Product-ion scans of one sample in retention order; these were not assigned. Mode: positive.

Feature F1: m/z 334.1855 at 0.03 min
97.1216(28.1%),101.0931(29.4%),109.1284(12.3%),113.1030(34.1%),115.1146(23.0%),123.1321(16.5%),149.0098(13.0%),157.1417(12.2%),169.1440(26.5%),171.1543(20.7%),215.1953(13.2%),299.1867(33.2%),316.2688(43.5%),317.2534(100.0%)

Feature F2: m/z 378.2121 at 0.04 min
85.1085(12.2%),97.1326(35.7%),99.0590(58.3%),101.1250(22.8%),115.0099(28.3%),123.1212(19.3%),125.1406(17.1%),141.1266(16.6%),155.1176(14.0%),157.0616(59.2%),247.9769(18.5%),343.1401(32.1%),360.2455(72.2%),361.2003(100.0%)

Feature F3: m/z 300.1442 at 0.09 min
137.1326(3.3%),200.1448(2.3%),222.2333(3.3%),223.0612(4.6%),237.2289(2.2%),240.2351(3.9%),254.0464(10.9%),257.2188(2.2%),258.2486(2.6%),264.1941(6.4%),265.1827(2.6%),282.1892(29.7%),283.1419(100.0%),283.7690(5.0%)

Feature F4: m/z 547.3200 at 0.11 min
343.2630(15.6%),373.2771(15.0%),415.1321(15.8%),417.2344(51.3%),427.1446(27.4%),459.3139(17.8%),471.3661(22.4%),487.2255(28.5%),489.3885(31.6%),503.3772(25.0%),512.0565(55.2%),528.4078(31.5%),529.3232(100.0%),530.1966(99.0%)

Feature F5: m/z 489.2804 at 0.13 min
255.1329(11.4%),359.1812(20.3%),401.1236(12.3%),415.2365(11.6%),429.0845(12.6%),431.2985(18.1%),443.2728(11.9%),453.3925(14.9%),454.2851(21.4%),470.2763(11.9%),471.2333(100.0%),472.2338(79.6%),480.8609(88.1%),489.2808(13.3%)

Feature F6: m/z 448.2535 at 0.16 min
97.0759(11.5%),113.0274(13.5%),115.0741(12.6%),123.0643(13.7%),157.0387(11.4%),169.0477(27.5%),229.1759(8.8%),318.2886(31.1%),371.2481(16.0%),381.2056(9.0%),388.3310(8.0%),413.2551(38.2%),430.1167(30.4%),431.3212(100.0%)

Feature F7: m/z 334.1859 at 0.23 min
97.0691(36.2%),99.1061(23.5%),101.0729(34.0%),113.1030(25.5%),115.0824(16.9%),139.0730(13.1%),149.0644(34.8%),157.0849(18.8%),167.0605(16.5%),169.0659(28.9%),171.1284(33.8%),299.2015(19.8%),316.3027(47.5%),317.1364(100.0%)

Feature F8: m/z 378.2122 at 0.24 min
95.1322(10.8%),113.1059(22.9%),115.0900(31.2%),123.1496(22.6%),131.0869(11.8%),155.0796(10.7%),157.1677(76.1%),159.1633(14.3%),248.2462(25.2%),318.3809(14.4%),325.2713(11.0%),343.2397(31.3%),360.2665(69.7%),361.1842(100.0%)

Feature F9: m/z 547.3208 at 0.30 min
303.1858(13.0%),417.3157(48.8%),427.1959(19.7%),431.2813(14.2%),449.2052(23.5%),459.4289(16.2%),473.0964(12.1%),487.3766(23.7%),489.4169(16.9%),511.3469(12.1%),512.3009(40.6%),528.6425(22.2%),529.3490(100.0%),530.3777(63.1%)

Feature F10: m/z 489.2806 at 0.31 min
270.2245(10.1%),285.0961(10.7%),357.2080(15.0%),359.2491(16.7%),389.3347(9.3%),391.0930(12.9%),401.1082(21.1%),429.1002(26.0%),431.3309(19.8%),445.2568(9.4%),454.3334(26.2%),471.1984(100.0%),472.1935(75.3%),480.7533(71.8%)

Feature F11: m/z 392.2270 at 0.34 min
97.0426(15.8%),99.0228(23.2%),113.0472(26.3%),115.0357(13.5%),123.1345(10.3%),149.0024(12.7%),157.0734(19.3%),167.1088(9.8%),280.1092(9.5%),329.1613(10.1%),341.2138(11.0%),357.2300(30.3%),374.2351(38.3%),375.1684(100.0%)

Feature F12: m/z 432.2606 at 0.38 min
99.1293(7.0%),111.1078(5.2%),113.1393(4.9%),303.2477(6.3%),313.2936(9.5%),320.8152(7.1%),333.3129(9.7%),373.2802(11.3%),389.2759(7.2%),397.3432(6.5%),398.3362(12.5%),414.6840(7.9%),415.3260(48.1%),416.2538(100.0%)

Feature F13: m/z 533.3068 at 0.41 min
327.1923(14.1%),343.1768(16.5%),379.1568(15.7%),403.2783(40.4%),413.2397(18.9%),445.3274(19.1%),473.2230(40.3%),475.3972(20.4%),489.3256(14.9%),497.1369(25.7%),498.3134(28.2%),515.2421(100.0%),516.3409(63.7%),524.8048(78.6%)

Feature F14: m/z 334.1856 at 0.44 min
97.0171(36.0%),99.0772(18.7%),101.0921(30.8%),109.1346(18.9%),113.0803(20.3%),115.0606(23.5%),149.0913(16.0%),157.0613(18.1%),166.8318(25.5%),169.0159(35.9%),171.1355(20.2%),299.1663(25.2%),316.2574(34.4%),317.1674(100.0%)

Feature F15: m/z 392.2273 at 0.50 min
97.0203(21.1%),98.9926(19.9%),111.0346(12.8%),113.1386(19.6%),115.1258(9.6%),123.1189(11.3%),124.9817(9.7%),148.9646(17.6%),157.0664(27.1%),167.0274(9.7%),280.2777(15.1%),357.1263(32.3%),374.1558(48.7%),375.2175(100.0%)

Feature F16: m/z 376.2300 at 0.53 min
97.0499(10.2%),99.0649(39.4%),111.0940(5.5%),113.1087(9.6%),115.1317(8.0%),123.1218(7.8%),141.0182(5.8%),157.0912(52.7%),169.1577(5.6%),299.1320(8.9%),313.1807(5.9%),341.1525(49.1%),358.3368(18.5%),359.1986(100.0%)

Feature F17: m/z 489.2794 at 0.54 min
359.2440(17.8%),369.2559(12.8%),391.1828(11.7%),401.2464(13.5%),412.3694(12.9%),415.2009(10.9%),429.3773(10.7%),431.1058(15.5%),445.4125(9.6%),454.3436(23.6%),470.1922(10.0%),471.2576(100.0%),472.2950(78.4%),480.7870(65.3%)

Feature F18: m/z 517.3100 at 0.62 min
255.1393(23.0%),285.1089(19.4%),300.2917(22.5%),313.2051(14.3%),385.4323(28.7%),387.2529(24.7%),397.2687(22.6%),419.0858(19.7%),443.2474(16.6%),457.2384(29.1%),459.2874(29.7%),482.3552(32.6%),499.1807(100.0%),500.3102(83.4%)

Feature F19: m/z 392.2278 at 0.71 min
97.1088(11.2%),99.0517(23.3%),101.1176(11.9%),111.0822(11.4%),113.0842(17.0%),115.0713(14.4%),148.9767(12.1%),157.0801(23.7%),171.1881(8.6%),329.2778(9.6%),357.3208(27.2%),373.3878(9.0%),374.2397(33.5%),375.1970(100.0%)

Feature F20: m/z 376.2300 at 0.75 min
97.0815(11.0%),99.0456(35.1%),101.0860(4.7%),111.1086(6.4%),113.0367(7.5%),123.1253(7.2%),141.1043(5.1%),157.0094(52.7%),169.1564(7.7%),299.1464(8.6%),340.2363(4.5%),341.1520(52.0%),358.2786(22.0%),359.1921(100.0%)

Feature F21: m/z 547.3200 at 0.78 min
255.1472(13.8%),345.2873(14.0%),415.2963(13.6%),417.3161(38.0%),427.2054(21.9%),449.1895(21.6%),459.3821(25.7%),487.2203(35.1%),489.1874(22.2%),503.3592(15.1%),512.3894(50.6%),528.6649(51.2%),529.4152(100.0%),530.2887(89.0%)

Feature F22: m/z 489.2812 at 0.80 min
357.1685(9.3%),359.1598(13.1%),369.2064(16.8%),371.0829(9.7%),391.2029(11.5%),401.3188(17.8%),412.3214(13.9%),429.2008(23.6%),431.2588(16.3%),454.3944(35.1%),470.3999(9.4%),471.3249(100.0%),472.3060(83.9%),480.9265(62.4%)

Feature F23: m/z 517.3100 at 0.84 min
255.1482(20.6%),268.9907(11.2%),311.2039(13.0%),327.1525(13.2%),387.3158(25.6%),397.3077(14.0%),419.1591(13.3%),443.2926(10.9%),457.2896(32.3%),459.3484(18.0%),482.2209(40.4%),498.5181(12.1%),499.2836(67.3%),500.2705(100.0%)

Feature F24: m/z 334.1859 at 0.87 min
97.1115(23.2%),99.0845(21.6%),101.1162(26.1%),109.0987(15.7%),113.0384(17.5%),115.0824(22.1%),127.0680(13.6%),148.9964(11.8%),167.1328(18.7%),169.1824(34.2%),171.0510(20.7%),299.1621(20.5%),316.2827(49.6%),317.2356(100.0%)

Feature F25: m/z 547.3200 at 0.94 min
169.1068(11.1%),301.1763(11.1%),361.3463(11.1%),417.3269(29.9%),449.1954(21.3%),459.3950(21.0%),470.4430(13.0%),487.2491(31.6%),489.2779(19.7%),501.2607(13.6%),512.3242(32.8%),528.7277(32.3%),529.3712(76.0%),530.3575(100.0%)

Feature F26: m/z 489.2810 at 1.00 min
267.1733(13.5%),357.1462(10.4%),359.1881(12.1%),369.2779(13.3%),401.2183(16.5%),412.3075(8.7%),429.0038(28.0%),431.4081(18.7%),453.2466(9.6%),454.3047(27.8%),470.4971(14.3%),471.3767(65.2%),472.3350(100.0%),480.8320(58.4%)

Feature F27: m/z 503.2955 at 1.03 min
286.2359(19.1%),371.3432(13.6%),373.2812(27.1%),383.1136(14.6%),405.0801(18.8%),415.3332(20.1%),443.2920(27.1%),445.2920(26.4%),457.3223(13.6%),468.3478(26.8%),484.4682(13.6%),485.2982(100.0%),486.3085(80.2%),494.7218(17.4%)

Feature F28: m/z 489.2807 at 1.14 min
357.2398(17.2%),359.3137(16.4%),369.2844(13.1%),401.2711(14.8%),413.1580(11.0%),415.2141(13.6%),429.2693(17.8%),431.3849(30.1%),445.3680(12.7%),453.4373(21.4%),454.4052(21.6%),471.1919(100.0%),472.2282(97.6%),480.9953(64.4%)

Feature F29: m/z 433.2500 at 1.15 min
313.3061(5.8%),321.0174(7.4%),333.2904(6.1%),335.1628(9.9%),345.2675(6.1%),373.1442(9.6%),375.2026(5.7%),382.2481(6.3%),387.0023(9.0%),389.2244(5.9%),397.2975(8.4%),398.1942(15.0%),415.1523(64.6%),416.2010(100.0%)

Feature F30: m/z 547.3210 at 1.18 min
377.2861(13.6%),417.2034(51.0%),427.2634(17.6%),443.2522(14.5%),449.2157(32.0%),472.3211(16.1%),485.2255(14.2%),487.2560(43.2%),489.3279(21.2%),511.3299(20.1%),512.3110(40.4%),528.7267(52.5%),529.3473(100.0%),530.2729(98.7%)

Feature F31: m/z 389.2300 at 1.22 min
219.2174(3.9%),258.8742(4.3%),279.1826(4.1%),301.3372(4.0%),325.2608(4.6%),326.3881(4.5%),329.0903(10.0%),331.1680(3.9%),343.2946(6.5%),345.2777(5.1%),353.2198(7.3%),354.2555(8.9%),371.1947(72.1%),372.1646(100.0%)

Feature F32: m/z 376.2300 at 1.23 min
97.1034(10.1%),99.0274(33.6%),101.1013(4.2%),111.1278(6.3%),113.0002(7.0%),123.0876(5.7%),141.0714(7.1%),153.0491(4.8%),157.0606(42.7%),169.1295(9.3%),299.1331(10.8%),341.1451(41.0%),358.3411(14.8%),359.1759(100.0%)

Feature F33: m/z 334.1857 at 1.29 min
97.0560(29.6%),99.1141(25.2%),101.0775(34.9%),113.1013(23.2%),114.9974(23.7%),149.0434(15.6%),155.1504(10.7%),157.0967(10.7%),167.1470(19.4%),169.1006(29.3%),171.1922(23.2%),299.0929(22.1%),316.2662(26.7%),317.1134(100.0%)

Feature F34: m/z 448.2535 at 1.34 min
97.1365(10.9%),99.1180(13.2%),113.0937(9.3%),115.0704(11.9%),123.0293(9.9%),141.0916(10.2%),157.1133(10.9%),169.0665(23.9%),301.1864(8.4%),318.2029(24.9%),371.3199(12.2%),413.2378(33.3%),430.3125(22.0%),431.2385(100.0%)

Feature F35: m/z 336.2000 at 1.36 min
97.1166(14.0%),99.1187(9.1%),101.1295(11.5%),157.0291(8.5%),180.1657(7.8%),222.1588(11.8%),243.2976(10.7%),248.2103(8.1%),276.2101(9.2%),285.2305(11.2%),300.2044(10.4%),301.2305(11.2%),318.2290(100.0%),319.1613(98.9%)

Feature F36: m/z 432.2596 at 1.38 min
99.0400(5.0%),303.3185(4.9%),319.1421(5.3%),321.0284(6.1%),322.9741(5.5%),335.1038(6.8%),373.1432(15.0%),387.2763(10.2%),389.2522(5.1%),397.1980(8.6%),398.2921(11.4%),414.6789(10.3%),415.3215(46.0%),416.2020(100.0%)

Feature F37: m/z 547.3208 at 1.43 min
417.3297(41.1%),427.3899(15.3%),447.3595(11.6%),449.1325(24.8%),470.4315(12.9%),473.3255(11.8%),487.4172(24.7%),489.3503(24.3%),503.2832(19.2%),511.4660(19.7%),512.4093(49.2%),528.6765(33.2%),529.5056(100.0%),530.4643(79.5%)

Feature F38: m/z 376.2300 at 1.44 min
97.0534(9.2%),99.0668(36.3%),109.1382(4.4%),113.0359(9.8%),115.0491(5.9%),123.1423(7.0%),157.0808(46.9%),169.2050(7.5%),171.0498(5.3%),299.1717(7.0%),325.2376(4.7%),341.1042(45.3%),358.0790(19.4%),359.1938(100.0%)

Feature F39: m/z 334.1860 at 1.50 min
97.1215(27.4%),99.1146(12.9%),101.0528(27.5%),109.0983(18.6%),113.1063(20.2%),115.1037(22.7%),149.0830(19.9%),157.1735(21.0%),167.1419(23.6%),169.1644(21.2%),171.1237(21.6%),299.3455(21.9%),316.2507(36.5%),317.1819(100.0%)

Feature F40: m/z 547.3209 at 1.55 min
123.0839(12.7%),255.1353(12.9%),417.2961(34.7%),427.2085(14.2%),449.1124(20.5%),459.2800(16.2%),487.2794(35.0%),503.3589(15.7%),511.3255(17.4%),512.3102(51.8%),528.4852(27.9%),529.3439(100.0%),530.2861(72.3%),547.3143(22.9%)

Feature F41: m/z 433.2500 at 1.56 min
171.1157(7.0%),313.0079(9.6%),321.1159(10.5%),323.0528(8.3%),335.1671(7.5%),345.1156(6.7%),373.2111(18.1%),375.2410(8.8%),387.2759(8.7%),389.2945(8.0%),397.2318(7.6%),398.2866(17.6%),415.1840(62.8%),416.2493(100.0%)

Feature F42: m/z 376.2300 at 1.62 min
97.0919(11.0%),99.0294(45.1%),113.0725(8.5%),115.0254(8.2%),123.1115(6.2%),139.1339(5.3%),141.1490(7.4%),157.0294(52.3%),169.1343(5.9%),171.1066(5.3%),299.1111(8.8%),341.1754(44.2%),358.2868(19.1%),359.1583(100.0%)

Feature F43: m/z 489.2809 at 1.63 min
169.0694(13.6%),359.2831(25.8%),369.2877(16.0%),401.2377(18.2%),429.2154(24.9%),431.3340(18.7%),445.3572(19.2%),453.2442(17.3%),454.3208(34.4%),470.4407(26.8%),471.2915(87.8%),472.2289(89.1%),478.0579(15.1%),480.7874(100.0%)

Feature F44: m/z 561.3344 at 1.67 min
373.2514(18.4%),431.2312(35.4%),463.2351(26.6%),473.3163(21.4%),484.3720(21.2%),485.2805(23.0%),501.2891(27.0%),503.2448(36.2%),525.5248(23.3%),526.3510(94.1%),542.7014(31.0%),543.3879(100.0%),544.3066(88.2%),552.8880(21.7%)

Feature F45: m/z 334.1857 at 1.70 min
97.1031(38.9%),99.1185(15.5%),101.0843(27.3%),109.1412(20.6%),113.0573(39.3%),115.0380(24.3%),123.1352(13.4%),157.1254(22.5%),167.1005(14.4%),169.2058(20.8%),171.0770(27.3%),299.2527(15.6%),316.3181(32.8%),317.1644(100.0%)

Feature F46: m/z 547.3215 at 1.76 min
417.3269(33.3%),427.3000(14.3%),449.0464(15.1%),459.3391(20.2%),487.1801(31.6%),489.4391(12.2%),511.3770(14.4%),512.3765(31.5%),515.3295(10.2%),517.4214(9.0%),528.7195(29.3%),529.4230(100.0%),530.3360(52.1%),539.1450(9.0%)

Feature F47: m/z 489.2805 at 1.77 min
123.0872(7.9%),297.0627(9.0%),299.2061(10.1%),315.2277(8.1%),329.2224(7.8%),369.3280(9.7%),426.2317(8.6%),429.3201(17.4%),431.3466(14.6%),453.4942(21.2%),454.3105(25.0%),471.2235(100.0%),472.2550(90.5%),480.9133(88.6%)

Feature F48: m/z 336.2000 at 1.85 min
97.1354(17.9%),99.1024(10.1%),101.1318(19.2%),115.1256(8.0%),122.9940(10.8%),139.1152(8.2%),179.1304(9.0%),248.1501(9.2%),276.2941(14.7%),278.1074(8.1%),300.3052(14.3%),301.2253(18.8%),318.2170(100.0%),319.1601(74.1%)

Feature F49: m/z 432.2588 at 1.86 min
123.1546(6.5%),303.1843(7.9%),319.2863(6.3%),321.1135(7.7%),345.2426(5.8%),371.2763(6.3%),373.2815(9.1%),375.2036(9.3%),389.2601(7.5%),397.2794(6.5%),398.3641(13.5%),414.2563(5.2%),415.3154(71.4%),416.3114(100.0%)

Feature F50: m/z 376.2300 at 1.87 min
97.0330(12.6%),99.0119(39.4%),111.0442(7.2%),113.0687(9.0%),115.0232(7.0%),123.1104(4.8%),156.9684(50.4%),169.0691(7.2%),299.1285(8.5%),301.0967(5.1%),313.2530(5.3%),341.1298(47.8%),358.3999(16.8%),359.1495(100.0%)

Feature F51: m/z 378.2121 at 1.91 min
99.0493(66.7%),101.1289(25.2%),111.1149(24.6%),113.0646(36.2%),115.0730(30.7%),123.0932(34.0%),141.1270(22.9%),157.0662(58.1%),159.0502(14.2%),171.1678(12.3%),248.1917(30.4%),343.2238(27.3%),360.3488(79.1%),361.2305(100.0%)

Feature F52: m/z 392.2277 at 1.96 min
97.0911(10.4%),99.0339(22.5%),111.1205(8.2%),113.1081(24.2%),115.1201(9.9%),123.0765(14.2%),149.0943(18.1%),157.0280(20.1%),167.1512(8.4%),280.2253(8.2%),329.1720(8.1%),357.2596(45.6%),374.3046(37.0%),375.2562(100.0%)

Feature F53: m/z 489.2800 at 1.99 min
255.1458(10.9%),343.1907(8.4%),359.2607(20.0%),369.0880(15.1%),385.1655(8.0%),391.1117(9.6%),401.1955(15.8%),429.3628(19.8%),431.2136(17.4%),443.2517(9.7%),445.3794(12.1%),471.2674(100.0%),472.2778(86.7%),480.9077(57.1%)

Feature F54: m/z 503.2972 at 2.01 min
327.1238(13.1%),371.1610(20.0%),373.3607(15.3%),383.1454(12.6%),399.2598(15.4%),405.0999(17.0%),415.2813(20.7%),443.1546(18.8%),445.2916(20.2%),467.2970(14.2%),468.2851(33.6%),485.3394(71.5%),486.3243(100.0%),494.9440(20.7%)

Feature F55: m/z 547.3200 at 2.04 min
359.0165(17.7%),417.1950(75.5%),427.3348(14.1%),449.1711(37.0%),458.4684(14.6%),459.3868(15.2%),487.3550(24.2%),489.2076(28.5%),503.2289(15.0%),511.4066(17.1%),512.3788(37.9%),528.6393(40.2%),529.3833(100.0%),530.2976(78.6%)

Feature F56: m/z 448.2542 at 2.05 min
97.0877(11.4%),99.0469(14.1%),109.0339(12.0%),113.0751(10.8%),115.0974(19.1%),123.0465(15.4%),157.0916(16.1%),169.0994(27.1%),204.1713(10.1%),318.3159(22.1%),371.2954(14.2%),413.1401(41.5%),430.4181(31.9%),431.2301(100.0%)

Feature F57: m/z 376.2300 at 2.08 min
97.1145(11.1%),99.0512(35.0%),111.1530(6.2%),113.0486(8.3%),123.0506(7.6%),141.1559(7.0%),157.0532(53.1%),169.1382(6.1%),171.1126(4.5%),215.1443(5.1%),299.2101(4.7%),341.1429(53.5%),358.4062(17.5%),359.2155(100.0%)

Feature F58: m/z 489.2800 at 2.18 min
327.2058(7.4%),359.2179(19.7%),401.3259(8.4%),412.3443(10.9%),426.2837(7.2%),429.1007(14.2%),431.3763(15.4%),443.3611(13.4%),445.3302(8.9%),453.3621(15.3%),454.3202(26.3%),471.2672(79.6%),472.2338(100.0%),480.8007(83.7%)

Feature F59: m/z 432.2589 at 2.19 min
113.1069(6.9%),157.1194(5.0%),321.0026(6.2%),322.9611(5.1%),335.1450(5.1%),373.2094(10.2%),375.2959(5.4%),382.2707(5.7%),387.3270(8.2%),389.1351(6.4%),397.2095(11.1%),398.2263(14.9%),415.2368(70.5%),416.1848(100.0%)

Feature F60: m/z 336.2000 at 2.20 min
94.8973(42.6%),97.0646(81.5%),101.0596(95.8%),115.0751(74.1%),123.0802(88.6%),131.0707(57.0%),142.1584(54.8%),147.9180(42.3%),165.0917(60.3%),169.0881(49.1%),243.0521(49.1%),254.1288(47.4%),318.1748(79.3%),318.2067(100.0%)

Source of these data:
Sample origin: Homo sapiens
MS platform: LTQ Velos ETD
This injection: material: blood plasma; method: LC-MS/MS lipidomics, positive mode
Dataset: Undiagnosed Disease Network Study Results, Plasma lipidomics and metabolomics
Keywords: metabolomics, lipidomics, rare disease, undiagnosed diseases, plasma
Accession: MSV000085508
